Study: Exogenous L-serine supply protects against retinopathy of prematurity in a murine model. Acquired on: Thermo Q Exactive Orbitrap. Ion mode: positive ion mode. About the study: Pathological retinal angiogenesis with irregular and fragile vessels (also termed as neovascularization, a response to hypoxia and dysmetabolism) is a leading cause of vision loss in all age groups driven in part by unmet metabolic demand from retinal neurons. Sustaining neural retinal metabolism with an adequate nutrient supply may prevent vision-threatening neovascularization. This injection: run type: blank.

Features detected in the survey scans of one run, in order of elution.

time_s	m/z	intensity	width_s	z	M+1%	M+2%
175	151.0960	3.7e4	24	-	-	-
175	253.2154	3.7e4	9	-	-	-
175	261.9768	3.6e4	12	-	-	-
175	295.2259	3.6e4	12	-	-	-
175	567.9001	3.4e4	8	-	-	-
175	195.1011	3.3e4	12	-	-	-
175	396.3307	3.3e4	12	-	-	-
175	337.9535	3.3e4	8	-	-	-
175	448.9019	3.2e4	10	-	-	-
175	252.9964	3.2e4	9	-	-	-
175	225.0598	3.2e4	9	-	-	-
175	331.1294	2.9e4	11	-	-	-
175	279.2310	2.9e4	15	-	-	-
175	281.1107	2.7e4	6	-	-	-
175	298.9300	2.6e4	11	-	-	-
175	475.1393	2.5e4	13	-	-	-
175	105.0450	2.3e4	571	-	-	-
175	258.9859	2.2e4	9	-	-	-
175	266.1378	2.2e4	7	-	-	-
175	78.3392	2.1e4	9	-	-	-
175	100.6218	2.1e4	7	-	-	-
175	293.1739	2.0e4	16	-	-	-
175	339.3440	1.9e4	25	-	-	-
175	174.9918	1.8e4	7	-	-	-
175	227.1997	1.8e4	10	-	-	-
175	88.4369	1.8e4	12	-	-	-
175	281.2466	1.8e4	13	-	-	-
175	345.0610	1.7e4	6	-	-	-
175	353.7495	1.6e4	7	-	-	-
175	133.9637	1.5e4	7	-	-	-
175	462.0412	1.4e4	13	-	-	-
177	161.0238	5.7e4	7	-	-	-
177	112.0758	5.2e4	9	-	-	-
177	584.9327	5.2e4	6	-	-	-
177	119.0856	5.2e4	34	-	-	-
177	277.1274	5.0e4	8	-	-	-
177	285.0175	4.4e4	8	-	-	-
177	200.2003	4.4e4	8	-	-	-
177	322.0768	4.4e4	10	-	-	-
177	558.4201	4.3e4	10	-	-	-
177	451.1636	4.2e4	11	-	-	-
177	525.8722	4.1e4	6	-	-	-
177	148.9900	4.1e4	9	-	-	-
177	294.2267	4.1e4	8	-	-	-
177	210.1846	4.0e4	9	-	-	-
177	409.1740	3.8e4	9	-	-	-
177	184.9204	3.7e4	11	-	-	-
177	393.1408	3.7e4	9	-	-	-
177	86.0064	3.7e4	7	-	-	-
177	135.1166	3.5e4	24	-	-	-
177	223.1686	3.5e4	15	-	-	-
177	155.1426	3.5e4	10	-	-	-
177	81.0704	3.4e4	24	-	-	-
177	288.2525	3.3e4	12	-	-	-
177	191.1425	3.2e4	11	-	-	-
177	196.9365	3.1e4	6	-	-	-
177	376.1241	3.0e4	6	-	-	-
177	84.4383	3.0e4	12	-	-	-
177	272.2210	2.9e4	11	-	-	-
177	159.9877	2.9e4	8	-	-	-
177	78.3382	2.8e4	13	-	-	-
177	326.1619	2.8e4	6	-	-	-
177	135.0803	2.7e4	36	-	-	-
177	209.1893	2.6e4	11	-	-	-
177	232.1689	2.5e4	6	-	-	-
177	187.0286	2.4e4	10	-	-	-
177	253.1790	2.4e4	16	-	-	-
177	408.8700	2.1e4	8	-	-	-
177	201.1631	2.1e4	11	-	-	-
177	82.0656	1.6e4	10	-	-	-
178	72.9986	5.7e4	6	-	-	-
178	582.9360	5.7e4	8	-	-	-
178	198.1847	5.5e4	11	-	-	-
178	253.1063	5.5e4	9	-	-	-
178	151.9653	5.4e4	6	-	-	-
178	89.0190	5.1e4	6	-	-	-
178	120.9930	5.1e4	8	-	-	-
178	309.1686	5.0e4	9	-	-	-
178	277.2000	4.6e4	10	-	-	-
178	307.2470	4.3e4	9	-	-	-
178	71.9909	4.2e4	6	-	-	-
178	195.1374	4.2e4	13	-	-	-
178	542.9046	4.1e4	8	-	-	-
178	163.1113	4.1e4	9	-	-	-
178	244.9866	4.1e4	6	-	-	-
178	297.2417	4.1e4	13	-	-	-
178	192.1378	4.0e4	9	-	-	-
178	544.9019	3.8e4	6	-	-	-
178	186.1847	3.7e4	11	-	-	-
178	179.1061	3.4e4	24	-	-	-
178	187.1258	3.3e4	15	-	-	-
178	106.0324	3.3e4	12	-	-	-
178	301.2151	3.2e4	12	-	-	-
178	299.1998	3.1e4	7	-	-	-
178	218.9548	2.8e4	8	-	-	-
178	217.1615	2.7e4	7	-	-	-
178	153.1270	2.3e4	16	-	-	-
178	146.0631	2.1e4	9	-	-	-
178	170.1535	2.0e4	11	-	-	-
178	233.1530	1.9e4	9	-	-	-
